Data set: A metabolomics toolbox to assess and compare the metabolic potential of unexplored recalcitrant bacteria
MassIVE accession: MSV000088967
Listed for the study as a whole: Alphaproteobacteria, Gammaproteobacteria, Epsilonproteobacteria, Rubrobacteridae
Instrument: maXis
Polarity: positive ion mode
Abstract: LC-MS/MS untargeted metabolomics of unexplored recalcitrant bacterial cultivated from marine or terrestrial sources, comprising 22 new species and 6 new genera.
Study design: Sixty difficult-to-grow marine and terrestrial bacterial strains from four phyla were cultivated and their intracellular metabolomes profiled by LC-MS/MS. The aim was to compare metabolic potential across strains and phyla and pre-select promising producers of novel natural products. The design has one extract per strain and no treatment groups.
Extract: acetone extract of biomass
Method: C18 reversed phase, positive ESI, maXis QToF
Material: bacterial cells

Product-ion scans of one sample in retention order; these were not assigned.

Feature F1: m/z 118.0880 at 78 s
mz:118.087; height:100 / mz:58.065; height:21 / mz:70.065; height:5 / mz:59.073; height:5 / mz:116.071; height:1

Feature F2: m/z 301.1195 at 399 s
mz:301.121; height:100 / mz:241.155; height:11 / mz:96.082; height:6 / mz:283.111; height:5

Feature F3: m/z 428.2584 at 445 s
mz:150.128; height:100 / mz:135.104; height:14 / mz:151.131; height:11 / mz:133.101; height:4

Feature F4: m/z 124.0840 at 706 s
mz:124.087; height:100 / mz:84.960; height:10 / mz:83.061; height:5

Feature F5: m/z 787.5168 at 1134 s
mz:787.517; height:100

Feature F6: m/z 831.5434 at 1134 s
mz:831.542; height:100

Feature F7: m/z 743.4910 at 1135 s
mz:743.489; height:100

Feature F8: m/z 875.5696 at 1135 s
mz:875.569; height:100 / mz:327.289; height:1 / mz:369.263; height:1 / mz:667.350; height:1

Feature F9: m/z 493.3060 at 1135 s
mz:493.305; height:100 / mz:307.263; height:2

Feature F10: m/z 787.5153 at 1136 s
mz:787.516; height:100

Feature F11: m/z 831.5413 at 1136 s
mz:831.542; height:100 / mz:551.302; height:1

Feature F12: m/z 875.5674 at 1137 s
mz:875.569; height:100 / mz:327.289; height:1 / mz:369.262; height:1 / mz:595.329; height:1

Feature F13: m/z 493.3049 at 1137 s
mz:493.305; height:100 / mz:307.263; height:2 / mz:89.060; height:1

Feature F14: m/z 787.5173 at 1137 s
mz:787.517; height:100 / mz:195.002; height:1 / mz:579.298; height:1

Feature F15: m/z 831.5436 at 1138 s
mz:831.542; height:100 / mz:551.302; height:1

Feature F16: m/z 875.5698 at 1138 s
mz:875.568; height:100 / mz:327.290; height:3 / mz:369.263; height:3

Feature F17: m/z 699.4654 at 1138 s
mz:699.464; height:100

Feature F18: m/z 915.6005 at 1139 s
mz:915.600; height:100 / mz:307.264; height:2

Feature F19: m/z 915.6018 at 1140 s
mz:915.599; height:100 / mz:307.264; height:1

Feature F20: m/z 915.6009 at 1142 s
mz:915.600; height:100

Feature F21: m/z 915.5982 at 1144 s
mz:915.599; height:100

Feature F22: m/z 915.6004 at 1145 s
mz:915.600; height:100

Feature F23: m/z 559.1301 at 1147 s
mz:559.130; height:100 / mz:559.344; height:8

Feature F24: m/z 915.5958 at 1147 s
mz:915.600; height:100 / mz:753.549; height:1

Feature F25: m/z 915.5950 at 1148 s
mz:915.599; height:100

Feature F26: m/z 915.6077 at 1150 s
mz:915.600; height:100

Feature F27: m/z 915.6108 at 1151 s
mz:915.601; height:100 / mz:753.549; height:1

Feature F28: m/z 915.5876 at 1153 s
mz:915.599; height:100

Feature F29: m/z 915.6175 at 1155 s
mz:915.601; height:100

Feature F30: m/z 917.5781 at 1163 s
mz:915.599; height:100

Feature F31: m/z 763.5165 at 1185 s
mz:763.518; height:100

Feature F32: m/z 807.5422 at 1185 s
mz:807.543; height:100 / mz:226.952; height:1

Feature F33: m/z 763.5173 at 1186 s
mz:763.517; height:100 / mz:226.951; height:1 / mz:507.280; height:1

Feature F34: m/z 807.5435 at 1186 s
mz:807.543; height:100 / mz:551.302; height:1 / mz:226.952; height:1 / mz:90.977; height:1

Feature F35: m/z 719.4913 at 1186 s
mz:719.491; height:100 / mz:226.951; height:1

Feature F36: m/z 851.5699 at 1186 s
mz:851.569; height:100

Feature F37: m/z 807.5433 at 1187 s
mz:807.543; height:100 / mz:226.952; height:1 / mz:265.963; height:1 / mz:551.302; height:1

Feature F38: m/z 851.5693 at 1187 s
mz:851.569; height:100 / mz:226.952; height:1 / mz:595.331; height:1

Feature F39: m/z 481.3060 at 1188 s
mz:481.305; height:100 / mz:283.262; height:2

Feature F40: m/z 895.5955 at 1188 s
mz:895.595; height:100 / mz:639.352; height:1 / mz:90.977; height:1 / mz:226.951; height:1

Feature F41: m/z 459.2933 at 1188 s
mz:459.292; height:100 / mz:457.349; height:2 / mz:283.263; height:2

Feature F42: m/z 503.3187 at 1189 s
mz:503.318; height:100 / mz:283.263; height:3 / mz:501.377; height:1 / mz:284.267; height:1

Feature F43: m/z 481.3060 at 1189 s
mz:481.305; height:100 / mz:283.265; height:3

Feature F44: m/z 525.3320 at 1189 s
mz:525.331; height:100 / mz:283.262; height:4 / mz:184.889; height:2 / mz:284.267; height:1

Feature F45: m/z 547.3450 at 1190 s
mz:547.344; height:100 / mz:283.263; height:3 / mz:545.398; height:2

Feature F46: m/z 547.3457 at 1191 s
mz:547.345; height:100 / mz:283.262; height:3 / mz:545.404; height:2

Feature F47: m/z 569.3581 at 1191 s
mz:569.357; height:100 / mz:226.951; height:16 / mz:90.977; height:5 / mz:158.964; height:3

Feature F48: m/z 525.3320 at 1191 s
mz:525.330; height:100 / mz:283.263; height:4

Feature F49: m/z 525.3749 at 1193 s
mz:525.376; height:100 / mz:525.331; height:12 / mz:525.832; height:6

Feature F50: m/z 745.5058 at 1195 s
mz:745.506; height:100 / mz:463.251; height:1

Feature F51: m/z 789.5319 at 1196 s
mz:789.532; height:100 / mz:507.277; height:1

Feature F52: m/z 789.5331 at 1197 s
mz:789.533; height:100 / mz:507.276; height:1

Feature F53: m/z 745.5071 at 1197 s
mz:745.507; height:100 / mz:463.251; height:1

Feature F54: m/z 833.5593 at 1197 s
mz:833.560; height:100 / mz:551.304; height:1 / mz:623.325; height:1

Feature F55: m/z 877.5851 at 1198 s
mz:877.585; height:100 / mz:595.330; height:1 / mz:667.350; height:1

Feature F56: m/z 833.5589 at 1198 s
mz:833.559; height:100 / mz:551.304; height:1 / mz:623.324; height:1

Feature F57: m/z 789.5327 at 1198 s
mz:789.533; height:100 / mz:507.278; height:1

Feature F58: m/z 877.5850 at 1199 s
mz:877.585; height:100 / mz:595.330; height:1 / mz:667.351; height:1

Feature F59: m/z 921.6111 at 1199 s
mz:921.612; height:100 / mz:639.357; height:1 / mz:711.377; height:1 / mz:789.532; height:1

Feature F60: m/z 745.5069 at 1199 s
mz:745.507; height:100 / mz:463.250; height:1
